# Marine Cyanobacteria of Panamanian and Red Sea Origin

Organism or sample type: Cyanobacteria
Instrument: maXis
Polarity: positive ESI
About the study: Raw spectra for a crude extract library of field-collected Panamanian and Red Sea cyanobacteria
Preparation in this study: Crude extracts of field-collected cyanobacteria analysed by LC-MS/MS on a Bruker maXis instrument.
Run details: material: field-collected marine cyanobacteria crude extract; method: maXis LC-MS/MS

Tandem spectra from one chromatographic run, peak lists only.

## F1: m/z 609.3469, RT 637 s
MZ: 609.3400 | height: 999
MZ: 581.3091 | height: 118
MZ: 522.2929 | height: 114
MZ: 582.3143 | height: 111
MZ: 283.2632 | height: 84
MZ: 523.3017 | height: 74
MZ: 607.2507 | height: 74
MZ: 221.0836 | height: 72
MZ: 105.0726 | height: 63
MZ: 507.2813 | height: 63
MZ: 580.3168 | height: 61
MZ: 541.3785 | height: 60
MZ: 277.1510 | height: 59
MZ: 335.2920 | height: 58

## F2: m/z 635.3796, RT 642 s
MZ: 635.3755 | height: 999
MZ: 563.2629 | height: 364
MZ: 251.0935 | height: 250
MZ: 233.0763 | height: 169
MZ: 211.0995 | height: 154
MZ: 564.2717 | height: 145
MZ: 205.0847 | height: 142
MZ: 575.3549 | height: 137
MZ: 161.0956 | height: 125
MZ: 252.0936 | height: 125
MZ: 633.4167 | height: 118
MZ: 593.2738 | height: 113
MZ: 463.2242 | height: 112
MZ: 577.3982 | height: 112

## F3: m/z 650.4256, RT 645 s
MZ: 565.2432 | height: 999
MZ: 650.4210 | height: 830
MZ: 566.2480 | height: 459
MZ: 284.1452 | height: 408
MZ: 396.2724 | height: 236
MZ: 530.3737 | height: 217
MZ: 647.4368 | height: 170
MZ: 165.0575 | height: 163
MZ: 550.4841 | height: 153
MZ: 591.4034 | height: 134
MZ: 521.2539 | height: 121
MZ: 364.1772 | height: 116
MZ: 478.2717 | height: 116
MZ: 478.3022 | height: 112

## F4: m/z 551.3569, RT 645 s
MZ: 549.3377 | height: 999
MZ: 551.3542 | height: 323
MZ: 185.0806 | height: 152
MZ: 225.0762 | height: 105
MZ: 549.4874 | height: 104
MZ: 437.2119 | height: 95
MZ: 151.0771 | height: 94
MZ: 251.0884 | height: 89
MZ: 528.9907 | height: 69
MZ: 304.2262 | height: 68
MZ: 115.9672 | height: 60
MZ: 439.2385 | height: 60
MZ: 234.0855 | height: 49
MZ: 100.9230 | height: 48

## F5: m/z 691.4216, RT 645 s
MZ: 691.4178 | height: 999
MZ: 551.5057 | height: 456
MZ: 552.5073 | height: 226
MZ: 549.4850 | height: 124
MZ: 313.2679 | height: 81
MZ: 282.2820 | height: 80
MZ: 231.8816 | height: 66
MZ: 442.1838 | height: 60
MZ: 141.0947 | height: 57
MZ: 180.1857 | height: 57
MZ: 94.9774 | height: 56
MZ: 98.9903 | height: 56
MZ: 468.0710 | height: 56
MZ: 688.5466 | height: 52

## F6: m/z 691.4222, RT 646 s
MZ: 691.4174 | height: 999
MZ: 551.5031 | height: 167
MZ: 549.4865 | height: 88
MZ: 552.5038 | height: 72
MZ: 239.2331 | height: 49
MZ: 220.1752 | height: 47
MZ: 282.2764 | height: 44
MZ: 615.2145 | height: 42
MZ: 646.3541 | height: 35
MZ: 279.1158 | height: 35
MZ: 266.1089 | height: 34
MZ: 184.1233 | height: 33
MZ: 689.4924 | height: 33
MZ: 193.0867 | height: 31

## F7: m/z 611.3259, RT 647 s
MZ: 611.3215 | height: 999
MZ: 583.2993 | height: 263
MZ: 509.2502 | height: 117
MZ: 269.1018 | height: 105
MZ: 478.2431 | height: 103
MZ: 423.2145 | height: 98
MZ: 252.0926 | height: 89
MZ: 524.2790 | height: 83
MZ: 424.2250 | height: 77
MZ: 525.2809 | height: 72
MZ: 555.2909 | height: 71
MZ: 354.1966 | height: 59
MZ: 495.3537 | height: 58
MZ: 537.2820 | height: 58

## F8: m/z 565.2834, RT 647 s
MZ: 565.2780 | height: 999
MZ: 449.2166 | height: 148
MZ: 160.0850 | height: 130
MZ: 537.2889 | height: 125
MZ: 563.4239 | height: 108
MZ: 539.2849 | height: 99
MZ: 563.3684 | height: 96
MZ: 421.2045 | height: 84
MZ: 438.2265 | height: 83
MZ: 509.2521 | height: 83
MZ: 538.2688 | height: 75
MZ: 435.2161 | height: 74
MZ: 491.3427 | height: 69
MZ: 563.2562 | height: 69

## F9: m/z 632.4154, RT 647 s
MZ: 251.0893 | height: 999
MZ: 269.1030 | height: 466
MZ: 632.4117 | height: 307
MZ: 233.0789 | height: 282
MZ: 630.4167 | height: 242
MZ: 205.0860 | height: 202
MZ: 147.0769 | height: 195
MZ: 575.3479 | height: 172
MZ: 189.0922 | height: 163
MZ: 252.0964 | height: 145
MZ: 519.2813 | height: 145
MZ: 515.3210 | height: 144
MZ: 187.0749 | height: 142
MZ: 159.0793 | height: 135

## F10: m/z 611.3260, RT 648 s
MZ: 611.3217 | height: 999
MZ: 583.2993 | height: 168
MZ: 423.2187 | height: 79
MZ: 395.2244 | height: 75
MZ: 269.1036 | height: 72
MZ: 215.0660 | height: 70
MZ: 548.4137 | height: 67
MZ: 478.2318 | height: 65
MZ: 251.0946 | height: 62
MZ: 495.2387 | height: 50
MZ: 609.4403 | height: 50
MZ: 381.2261 | height: 45
MZ: 509.2570 | height: 43
MZ: 565.2795 | height: 43

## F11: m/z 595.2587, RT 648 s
MZ: 595.2543 | height: 999
MZ: 505.2234 | height: 841
MZ: 506.2250 | height: 237
MZ: 551.2672 | height: 162
MZ: 477.2212 | height: 98
MZ: 552.2664 | height: 89
MZ: 490.1973 | height: 76
MZ: 507.2293 | height: 68
MZ: 422.2077 | height: 62
MZ: 395.2236 | height: 55
MZ: 433.0515 | height: 49
MZ: 480.2172 | height: 48
MZ: 593.4150 | height: 47
MZ: 505.0722 | height: 47

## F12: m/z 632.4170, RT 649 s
MZ: 632.4091 | height: 999
MZ: 251.0911 | height: 798
MZ: 233.0813 | height: 658
MZ: 205.0843 | height: 611
MZ: 269.0981 | height: 603
MZ: 630.3853 | height: 556
MZ: 177.0914 | height: 259
MZ: 515.3513 | height: 226
MZ: 520.2725 | height: 226
MZ: 381.2295 | height: 223
MZ: 576.3541 | height: 204
MZ: 463.2221 | height: 193
MZ: 209.0790 | height: 173
MZ: 252.0965 | height: 173

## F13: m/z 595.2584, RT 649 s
MZ: 595.2523 | height: 999
MZ: 505.2233 | height: 761
MZ: 506.2269 | height: 245
MZ: 551.2593 | height: 139
MZ: 507.2207 | height: 108
MZ: 535.4117 | height: 97
MZ: 593.4261 | height: 79
MZ: 477.2245 | height: 77
MZ: 422.2091 | height: 76
MZ: 486.1807 | height: 70
MZ: 461.2011 | height: 63
MZ: 504.9874 | height: 63
MZ: 315.2016 | height: 60
MZ: 523.2862 | height: 60

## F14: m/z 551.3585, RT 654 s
MZ: 551.3526 | height: 999
MZ: 549.3405 | height: 642
MZ: 185.0797 | height: 173
MZ: 549.4836 | height: 138
MZ: 179.0701 | height: 110
MZ: 207.0659 | height: 108
MZ: 225.0760 | height: 87
MZ: 379.2092 | height: 71
MZ: 167.0708 | height: 69
MZ: 251.0975 | height: 61
MZ: 161.0596 | height: 56
MZ: 489.3165 | height: 53
MZ: 168.0757 | height: 51
MZ: 491.3362 | height: 51

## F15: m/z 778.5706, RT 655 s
MZ: 602.5330 | height: 999
MZ: 778.5660 | height: 559
MZ: 603.5359 | height: 525
MZ: 282.2769 | height: 476
MZ: 584.5259 | height: 343
MZ: 567.5062 | height: 224
MZ: 300.2899 | height: 174
MZ: 585.5289 | height: 168
MZ: 264.2689 | height: 163
MZ: 283.2819 | height: 155
MZ: 604.5387 | height: 143
MZ: 566.5172 | height: 127
MZ: 265.2701 | height: 111
MZ: 602.6279 | height: 109

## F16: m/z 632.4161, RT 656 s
MZ: 632.4118 | height: 999
MZ: 572.3891 | height: 216
MZ: 460.2628 | height: 208
MZ: 569.4216 | height: 201
MZ: 293.1703 | height: 162
MZ: 308.1516 | height: 153
MZ: 251.0907 | height: 150
MZ: 520.2900 | height: 135
MZ: 161.0582 | height: 121
MZ: 262.1421 | height: 120
MZ: 233.0827 | height: 107
MZ: 244.1323 | height: 101
MZ: 538.4846 | height: 93
MZ: 207.1344 | height: 92

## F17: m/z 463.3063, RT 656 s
MZ: 463.3025 | height: 999
MZ: 351.1795 | height: 44
MZ: 113.0564 | height: 15
MZ: 407.2327 | height: 14
MZ: 326.1882 | height: 10
MZ: 170.0929 | height: 10
MZ: 426.0893 | height: 10
MZ: 239.1654 | height: 10
MZ: 352.1969 | height: 8
MZ: 461.1176 | height: 7

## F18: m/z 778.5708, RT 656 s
MZ: 602.5348 | height: 999
MZ: 584.5200 | height: 560
MZ: 778.5626 | height: 534
MZ: 603.5390 | height: 496
MZ: 566.5105 | height: 379
MZ: 282.2774 | height: 279
MZ: 264.2677 | height: 230
MZ: 604.5313 | height: 223
MZ: 585.5291 | height: 197
MZ: 567.5178 | height: 194
MZ: 760.5600 | height: 160
MZ: 326.2734 | height: 156
MZ: 761.5475 | height: 138
MZ: 300.2861 | height: 129

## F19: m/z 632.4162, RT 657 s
MZ: 632.4093 | height: 999
MZ: 559.2672 | height: 267
MZ: 573.3998 | height: 246
MZ: 587.2600 | height: 153
MZ: 280.1504 | height: 140
MZ: 234.1480 | height: 137
MZ: 211.0989 | height: 133
MZ: 572.3924 | height: 122
MZ: 266.1377 | height: 119
MZ: 262.1359 | height: 117
MZ: 619.2883 | height: 117
MZ: 216.1411 | height: 113
MZ: 461.2646 | height: 111
MZ: 251.0907 | height: 108

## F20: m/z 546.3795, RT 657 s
MZ: 546.3737 | height: 999
MZ: 544.3560 | height: 345
MZ: 434.2476 | height: 162
MZ: 225.0760 | height: 124
MZ: 543.3986 | height: 113
MZ: 243.0918 | height: 108
MZ: 435.2580 | height: 106
MZ: 165.0529 | height: 105
MZ: 489.3174 | height: 96
MZ: 377.1994 | height: 86
MZ: 378.1787 | height: 82
MZ: 233.9483 | height: 81
MZ: 433.2333 | height: 80
MZ: 528.3661 | height: 77

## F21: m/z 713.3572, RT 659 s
MZ: 713.3532 | height: 999
MZ: 577.5189 | height: 903
MZ: 635.3104 | height: 261
MZ: 575.4925 | height: 150
MZ: 591.2877 | height: 145
MZ: 695.3458 | height: 136
MZ: 636.3320 | height: 119
MZ: 663.3171 | height: 115
MZ: 664.3126 | height: 115
MZ: 365.1939 | height: 104
MZ: 265.2487 | height: 101
MZ: 277.1542 | height: 97
MZ: 710.6027 | height: 91
MZ: 659.2632 | height: 88

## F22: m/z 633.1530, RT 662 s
MZ: 633.1485 | height: 999
MZ: 559.2703 | height: 728
MZ: 293.1700 | height: 567
MZ: 619.2848 | height: 298
MZ: 266.1424 | height: 271
MZ: 560.2802 | height: 259
MZ: 287.0165 | height: 235
MZ: 221.1517 | height: 226
MZ: 587.2676 | height: 223
MZ: 422.2522 | height: 204
MZ: 373.0963 | height: 175
MZ: 445.1264 | height: 168
MZ: 248.1242 | height: 166
MZ: 421.2534 | height: 166

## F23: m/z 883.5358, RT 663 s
MZ: 883.5323 | height: 999
MZ: 880.5914 | height: 108
MZ: 881.5413 | height: 71
MZ: 415.1709 | height: 68
MZ: 879.5749 | height: 67
MZ: 321.2435 | height: 66
MZ: 323.1400 | height: 47
MZ: 370.1858 | height: 45
MZ: 392.3138 | height: 40
MZ: 527.2776 | height: 40
MZ: 585.3851 | height: 40
MZ: 313.2685 | height: 38
MZ: 577.5272 | height: 38
MZ: 163.1086 | height: 37

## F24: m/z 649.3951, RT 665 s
MZ: 649.3909 | height: 999
MZ: 646.4275 | height: 783
MZ: 647.4258 | height: 381
MZ: 241.1078 | height: 269
MZ: 549.4818 | height: 219
MZ: 586.4160 | height: 198
MZ: 262.1459 | height: 176
MZ: 589.3671 | height: 146
MZ: 161.0911 | height: 142
MZ: 223.0973 | height: 135
MZ: 550.5019 | height: 132
MZ: 477.2462 | height: 127
MZ: 305.1044 | height: 114
MZ: 234.1538 | height: 104

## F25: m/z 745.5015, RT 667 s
MZ: 745.4969 | height: 999
MZ: 603.5363 | height: 582
MZ: 663.4912 | height: 287
MZ: 604.5344 | height: 254
MZ: 575.4980 | height: 211
MZ: 664.5048 | height: 189
MZ: 149.1342 | height: 150
MZ: 195.0045 | height: 150
MZ: 491.3501 | height: 142
MZ: 295.1623 | height: 133
MZ: 244.1673 | height: 132
MZ: 743.4868 | height: 132
MZ: 278.1403 | height: 121
MZ: 686.4754 | height: 118

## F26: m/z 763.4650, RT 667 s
MZ: 763.4602 | height: 999
MZ: 760.4924 | height: 355
MZ: 761.4949 | height: 335
MZ: 591.3134 | height: 185
MZ: 700.4825 | height: 162
MZ: 592.3128 | height: 128
MZ: 648.3749 | height: 115
MZ: 701.4714 | height: 112
MZ: 577.5074 | height: 99
MZ: 643.4153 | height: 97
MZ: 704.4482 | height: 92
MZ: 588.3545 | height: 90
MZ: 259.0930 | height: 89
MZ: 334.2223 | height: 89

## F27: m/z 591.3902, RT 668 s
MZ: 591.3848 | height: 999
MZ: 479.2586 | height: 104
MZ: 588.5056 | height: 61
MZ: 480.2668 | height: 54
MZ: 367.1370 | height: 47
MZ: 543.4051 | height: 41
MZ: 589.5159 | height: 32
MZ: 349.1256 | height: 31
MZ: 588.3978 | height: 29
MZ: 589.3686 | height: 27
MZ: 211.2073 | height: 25
MZ: 421.1981 | height: 25
MZ: 167.1465 | height: 25
MZ: 181.0543 | height: 24

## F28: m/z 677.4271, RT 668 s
MZ: 677.4281 | height: 999
MZ: 505.2747 | height: 313
MZ: 617.4020 | height: 149
MZ: 506.2844 | height: 101
MZ: 279.0820 | height: 92
MZ: 577.5089 | height: 89
MZ: 675.4463 | height: 80
MZ: 187.0757 | height: 69
MZ: 215.0763 | height: 68
MZ: 674.4604 | height: 65
MZ: 618.3999 | height: 64
MZ: 565.2874 | height: 62
MZ: 295.1201 | height: 54
MZ: 393.1441 | height: 54

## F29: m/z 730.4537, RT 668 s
MZ: 730.4495 | height: 999
MZ: 591.5310 | height: 227
MZ: 589.5151 | height: 195
MZ: 590.5184 | height: 178
MZ: 672.4401 | height: 157
MZ: 670.4249 | height: 143
MZ: 346.1611 | height: 121
MZ: 318.1679 | height: 108
MZ: 500.2950 | height: 90
MZ: 366.1883 | height: 82
MZ: 233.1500 | height: 79
MZ: 272.1578 | height: 79
MZ: 310.1443 | height: 79
MZ: 499.2711 | height: 75

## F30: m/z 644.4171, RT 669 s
MZ: 644.4126 | height: 999
MZ: 474.2856 | height: 198
MZ: 584.3878 | height: 170
MZ: 320.1489 | height: 134
MZ: 472.2643 | height: 123
MZ: 234.1487 | height: 114
MZ: 641.4490 | height: 112
MZ: 262.1466 | height: 104
MZ: 586.4032 | height: 92
MZ: 534.3043 | height: 87
MZ: 280.1531 | height: 87
MZ: 281.1542 | height: 77
MZ: 473.2693 | height: 76
MZ: 256.1370 | height: 73

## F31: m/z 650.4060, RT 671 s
MZ: 223.0963 | height: 999
MZ: 650.4089 | height: 799
MZ: 205.0879 | height: 375
MZ: 284.1493 | height: 290
MZ: 177.0901 | height: 158
MZ: 648.4128 | height: 157
MZ: 549.4946 | height: 146
MZ: 647.4271 | height: 137
MZ: 183.0663 | height: 125
MZ: 241.1098 | height: 125
MZ: 477.2390 | height: 120
MZ: 535.3118 | height: 119
MZ: 206.0818 | height: 115
MZ: 224.0999 | height: 114

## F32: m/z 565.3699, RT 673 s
MZ: 563.3538 | height: 999
MZ: 197.0809 | height: 529
MZ: 253.0683 | height: 248
MZ: 179.0677 | height: 160
MZ: 161.0598 | height: 139
MZ: 180.0763 | height: 125
MZ: 565.3726 | height: 124
MZ: 563.5033 | height: 118
MZ: 563.2434 | height: 113
MZ: 451.2277 | height: 111
MZ: 309.1306 | height: 93
MZ: 391.2168 | height: 88
MZ: 163.0740 | height: 83
MZ: 239.0901 | height: 75

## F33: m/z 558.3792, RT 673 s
MZ: 558.3745 | height: 999
MZ: 254.1393 | height: 243
MZ: 236.1277 | height: 204
MZ: 388.2465 | height: 201
MZ: 163.1118 | height: 180
MZ: 446.2525 | height: 178
MZ: 447.2539 | height: 163
MZ: 208.1333 | height: 152
MZ: 500.3687 | height: 135
MZ: 305.1727 | height: 132
MZ: 197.0807 | height: 127
MZ: 276.1191 | height: 108
MZ: 124.1148 | height: 102
MZ: 448.2710 | height: 102

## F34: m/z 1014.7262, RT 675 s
MZ: 560.3928 | height: 999
MZ: 561.3953 | height: 329
MZ: 477.3181 | height: 226
MZ: 558.3795 | height: 171
MZ: 563.3578 | height: 84
MZ: 478.3246 | height: 73
MZ: 559.3801 | height: 71
MZ: 562.3960 | height: 57
MZ: 500.3708 | height: 50
MZ: 254.1386 | height: 47
MZ: 564.3561 | height: 45
MZ: 501.3690 | height: 33

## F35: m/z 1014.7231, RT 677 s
MZ: 560.3919 | height: 999
MZ: 561.3947 | height: 337
MZ: 477.3175 | height: 143
MZ: 562.3994 | height: 128
MZ: 563.3533 | height: 128
MZ: 558.3747 | height: 120
MZ: 478.3243 | height: 89
MZ: 559.3812 | height: 83
MZ: 564.3587 | height: 62
MZ: 500.3721 | height: 45
MZ: 563.4017 | height: 44
MZ: 501.3699 | height: 37

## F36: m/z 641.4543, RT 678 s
MZ: 641.4479 | height: 999
MZ: 477.3206 | height: 514
MZ: 340.1711 | height: 166
MZ: 581.4394 | height: 119
MZ: 251.1327 | height: 116
MZ: 382.2769 | height: 108
MZ: 478.3203 | height: 106
MZ: 216.1440 | height: 103
MZ: 280.1501 | height: 94
MZ: 586.4030 | height: 94
MZ: 234.1529 | height: 93
MZ: 423.2809 | height: 93
MZ: 417.2900 | height: 92
MZ: 638.4827 | height: 89

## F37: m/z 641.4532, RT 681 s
MZ: 641.4504 | height: 999
MZ: 477.3189 | height: 553
MZ: 478.3239 | height: 183
MZ: 639.2878 | height: 134
MZ: 388.2384 | height: 126
MZ: 578.4661 | height: 123
MZ: 262.1444 | height: 112
MZ: 361.2154 | height: 103
MZ: 137.0136 | height: 102
MZ: 417.3006 | height: 102
MZ: 479.3272 | height: 102
MZ: 232.1300 | height: 96
MZ: 335.2026 | height: 93
MZ: 121.0126 | height: 92

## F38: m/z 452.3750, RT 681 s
MZ: 413.2656 | height: 999
MZ: 414.2681 | height: 289
MZ: 210.1115 | height: 228
MZ: 136.1145 | height: 122
MZ: 228.1212 | height: 92
MZ: 150.0899 | height: 89
MZ: 200.1254 | height: 69
MZ: 153.0535 | height: 64
MZ: 229.1251 | height: 64
MZ: 192.1054 | height: 63
MZ: 301.1371 | height: 62
MZ: 182.1195 | height: 60
MZ: 155.1053 | height: 57
MZ: 137.0933 | height: 56

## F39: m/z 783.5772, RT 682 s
MZ: 393.2974 | height: 999
MZ: 413.2648 | height: 632
MZ: 394.2984 | height: 294
MZ: 414.2662 | height: 288
MZ: 391.2799 | height: 123
MZ: 395.3055 | height: 104
MZ: 415.2732 | height: 85
MZ: 393.2168 | height: 83
MZ: 301.1417 | height: 60
MZ: 392.2805 | height: 52
MZ: 216.1143 | height: 51
MZ: 549.4805 | height: 47
MZ: 774.0514 | height: 47
MZ: 271.1612 | height: 45

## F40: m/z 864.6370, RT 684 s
MZ: 477.3186 | height: 999
MZ: 474.3559 | height: 500
MZ: 478.3228 | height: 368
MZ: 475.3624 | height: 163
MZ: 472.3389 | height: 121
MZ: 365.1920 | height: 119
MZ: 479.3680 | height: 108
MZ: 479.3343 | height: 97
MZ: 171.0671 | height: 88
MZ: 301.1354 | height: 83
MZ: 473.3444 | height: 83
MZ: 366.1989 | height: 70
MZ: 391.2819 | height: 57
MZ: 475.3956 | height: 56

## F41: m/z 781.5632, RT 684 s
MZ: 413.2670 | height: 999
MZ: 391.2825 | height: 757
MZ: 414.2700 | height: 256
MZ: 392.2858 | height: 195
MZ: 301.1415 | height: 110
MZ: 279.1575 | height: 32
MZ: 415.2725 | height: 31

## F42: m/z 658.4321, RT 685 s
MZ: 658.4297 | height: 999
MZ: 292.1538 | height: 219
MZ: 246.1498 | height: 206
MZ: 486.2820 | height: 165
MZ: 274.1431 | height: 137
MZ: 426.2592 | height: 97
MZ: 599.4021 | height: 72
MZ: 219.1382 | height: 68
MZ: 256.1318 | height: 67
MZ: 228.1377 | height: 65
MZ: 374.1613 | height: 62
MZ: 598.4049 | height: 56
MZ: 546.3025 | height: 49
MZ: 547.3109 | height: 44

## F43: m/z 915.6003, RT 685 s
MZ: 259.1685 | height: 999
MZ: 260.1720 | height: 213
MZ: 261.1786 | height: 94
MZ: 625.2220 | height: 56
MZ: 643.2110 | height: 48
MZ: 803.4845 | height: 47
MZ: 860.5405 | height: 46
MZ: 549.3625 | height: 44
MZ: 138.1292 | height: 42
MZ: 859.5309 | height: 39
MZ: 187.0820 | height: 38
MZ: 205.1044 | height: 38
MZ: 789.9948 | height: 36
MZ: 233.1544 | height: 35

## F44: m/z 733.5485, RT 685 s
MZ: 733.5432 | height: 999
MZ: 589.5176 | height: 232
MZ: 591.5303 | height: 210
MZ: 730.5377 | height: 121
MZ: 163.1468 | height: 116
MZ: 590.5201 | height: 104
MZ: 605.3693 | height: 104
MZ: 313.1713 | height: 99
MZ: 731.4853 | height: 98
MZ: 391.2870 | height: 96
MZ: 592.5424 | height: 96
MZ: 593.5386 | height: 91
MZ: 135.1131 | height: 90
MZ: 563.4965 | height: 88

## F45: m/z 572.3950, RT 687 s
MZ: 572.3923 | height: 999
MZ: 248.1272 | height: 128
MZ: 400.2461 | height: 117
MZ: 202.1229 | height: 99
MZ: 460.2694 | height: 78
MZ: 512.3684 | height: 74
MZ: 288.1209 | height: 65
MZ: 401.2517 | height: 62
MZ: 348.1385 | height: 62
MZ: 266.1383 | height: 54
MZ: 317.1724 | height: 50
MZ: 220.1316 | height: 48
MZ: 461.2726 | height: 45
MZ: 175.1119 | height: 43

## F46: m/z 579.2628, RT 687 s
MZ: 579.2590 | height: 999
MZ: 503.2432 | height: 397
MZ: 535.2717 | height: 214
MZ: 504.2464 | height: 164
MZ: 577.3821 | height: 89
MZ: 507.2729 | height: 86
MZ: 420.2292 | height: 78
MZ: 536.2768 | height: 73
MZ: 421.2376 | height: 55
MZ: 551.2638 | height: 51
MZ: 577.5178 | height: 49
MZ: 488.2234 | height: 48
MZ: 310.1708 | height: 41
MZ: 292.1507 | height: 39

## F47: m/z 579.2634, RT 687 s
MZ: 579.2598 | height: 999
MZ: 503.2437 | height: 443
MZ: 535.2689 | height: 217
MZ: 504.2464 | height: 157
MZ: 536.2734 | height: 112
MZ: 551.2607 | height: 81
MZ: 421.2350 | height: 73
MZ: 505.2484 | height: 62
MZ: 420.2266 | height: 61
MZ: 577.3754 | height: 61
MZ: 507.2699 | height: 56
MZ: 577.5229 | height: 40
MZ: 576.4241 | height: 40
MZ: 462.2360 | height: 38

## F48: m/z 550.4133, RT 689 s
MZ: 248.1278 | height: 999
MZ: 266.1391 | height: 759
MZ: 378.2634 | height: 432
MZ: 202.1225 | height: 366
MZ: 175.1107 | height: 240
MZ: 249.1322 | height: 211
MZ: 220.1334 | height: 198
MZ: 203.1271 | height: 189
MZ: 267.1429 | height: 171
MZ: 379.2677 | height: 127
MZ: 221.1175 | height: 117
MZ: 174.1286 | height: 103
MZ: 193.1233 | height: 94
MZ: 147.1164 | height: 91

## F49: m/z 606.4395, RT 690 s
MZ: 606.4343 | height: 999
MZ: 276.1599 | height: 523
MZ: 258.1488 | height: 337
MZ: 322.1618 | height: 325
MZ: 217.1226 | height: 242
MZ: 336.1805 | height: 215
MZ: 235.1346 | height: 214
MZ: 189.1280 | height: 173
MZ: 259.1611 | height: 143
MZ: 603.4075 | height: 143
MZ: 434.2939 | height: 117
MZ: 234.1483 | height: 103
MZ: 604.4192 | height: 101
MZ: 294.1662 | height: 99

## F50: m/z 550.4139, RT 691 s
MZ: 266.1385 | height: 999
MZ: 248.1287 | height: 636
MZ: 202.1215 | height: 577
MZ: 275.2003 | height: 438
MZ: 321.2413 | height: 255
MZ: 174.1290 | height: 238
MZ: 193.1966 | height: 210
MZ: 220.1324 | height: 207
MZ: 175.1088 | height: 197
MZ: 147.1167 | height: 189
MZ: 225.1204 | height: 174
MZ: 303.2271 | height: 153
MZ: 249.1301 | height: 151
MZ: 378.2635 | height: 140

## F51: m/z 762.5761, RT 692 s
MZ: 586.5405 | height: 999
MZ: 282.2791 | height: 706
MZ: 587.5421 | height: 528
MZ: 762.5739 | height: 508
MZ: 568.5303 | height: 492
MZ: 300.2881 | height: 355
MZ: 264.2679 | height: 302
MZ: 283.2808 | height: 273
MZ: 569.5355 | height: 226
MZ: 588.5437 | height: 143
MZ: 265.2598 | height: 135
MZ: 744.5641 | height: 111
MZ: 486.3562 | height: 107
MZ: 135.1238 | height: 106

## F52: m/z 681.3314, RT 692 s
MZ: 681.3300 | height: 999
MZ: 594.3180 | height: 457
MZ: 493.2507 | height: 147
MZ: 678.5012 | height: 142
MZ: 677.5004 | height: 114
MZ: 448.2592 | height: 85
MZ: 575.2668 | height: 85
MZ: 349.1543 | height: 77
MZ: 579.2997 | height: 75
MZ: 521.2885 | height: 73
MZ: 522.2994 | height: 71
MZ: 595.3181 | height: 71
MZ: 494.2655 | height: 66
MZ: 323.1210 | height: 65

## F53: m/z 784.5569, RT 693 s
MZ: 784.5505 | height: 999
MZ: 609.5222 | height: 223
MZ: 608.5264 | height: 206
MZ: 105.0359 | height: 93
MZ: 321.1223 | height: 91
MZ: 146.1185 | height: 89
MZ: 486.3537 | height: 83
MZ: 259.0929 | height: 77
MZ: 409.2797 | height: 74
MZ: 537.2312 | height: 74
MZ: 694.9763 | height: 73
MZ: 184.0821 | height: 72
MZ: 768.5392 | height: 72
MZ: 375.2335 | height: 66

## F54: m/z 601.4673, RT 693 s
MZ: 601.4611 | height: 999
MZ: 336.1758 | height: 79
MZ: 599.4122 | height: 78
MZ: 322.1638 | height: 70
MZ: 463.3499 | height: 64
MZ: 119.0125 | height: 57
MZ: 175.0412 | height: 54
MZ: 375.2127 | height: 39

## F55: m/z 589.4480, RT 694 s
MZ: 589.4437 | height: 999
MZ: 361.2338 | height: 125
MZ: 362.2372 | height: 51
MZ: 587.5749 | height: 18
MZ: 587.4243 | height: 18
MZ: 343.2234 | height: 16
MZ: 263.1647 | height: 8
MZ: 363.2349 | height: 8
MZ: 344.2225 | height: 7
MZ: 249.1447 | height: 7
MZ: 291.1555 | height: 6
MZ: 489.3148 | height: 6
MZ: 322.1530 | height: 6
MZ: 586.3954 | height: 6

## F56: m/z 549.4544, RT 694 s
MZ: 275.2001 | height: 999
MZ: 321.2428 | height: 647
MZ: 303.2308 | height: 469
MZ: 193.1936 | height: 364
MZ: 322.2440 | height: 226
MZ: 257.1879 | height: 217
MZ: 211.2049 | height: 207
MZ: 304.2363 | height: 202
MZ: 133.1030 | height: 164
MZ: 276.2054 | height: 161
MZ: 147.1149 | height: 154
MZ: 258.1966 | height: 135
MZ: 293.2443 | height: 134
MZ: 137.1314 | height: 132

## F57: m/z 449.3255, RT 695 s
MZ: 449.3256 | height: 999
MZ: 239.1257 | height: 483
MZ: 447.3535 | height: 91
MZ: 240.1311 | height: 84
MZ: 251.1894 | height: 70
MZ: 152.8265 | height: 65
MZ: 447.3044 | height: 65
MZ: 107.0820 | height: 62
MZ: 193.1906 | height: 53
MZ: 210.1201 | height: 44

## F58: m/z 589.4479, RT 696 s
MZ: 589.4440 | height: 999
MZ: 361.2352 | height: 94
MZ: 587.4248 | height: 29
MZ: 362.2361 | height: 27
MZ: 359.2172 | height: 19
MZ: 343.2234 | height: 16
MZ: 587.5646 | height: 12
MZ: 361.2910 | height: 9
MZ: 153.0907 | height: 9
MZ: 176.1031 | height: 8
MZ: 181.1239 | height: 8
MZ: 377.1182 | height: 8
MZ: 179.1444 | height: 8
MZ: 344.2321 | height: 7

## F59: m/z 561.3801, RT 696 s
MZ: 561.3771 | height: 999
MZ: 558.4407 | height: 152
MZ: 237.1113 | height: 110
MZ: 559.3864 | height: 70
MZ: 558.6096 | height: 55
MZ: 559.4375 | height: 45
MZ: 449.2594 | height: 43
MZ: 333.2029 | height: 42
MZ: 369.2587 | height: 41
MZ: 194.1965 | height: 38
MZ: 450.2509 | height: 38
MZ: 559.6150 | height: 35
MZ: 238.1152 | height: 34
MZ: 315.1911 | height: 34

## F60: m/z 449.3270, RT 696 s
MZ: 449.3238 | height: 999
MZ: 239.1258 | height: 204
MZ: 221.1162 | height: 72
MZ: 240.1270 | height: 24
MZ: 447.3900 | height: 23
MZ: 447.3091 | height: 23
MZ: 301.2432 | height: 18
MZ: 163.1086 | height: 17
MZ: 251.1996 | height: 12
MZ: 446.3250 | height: 12
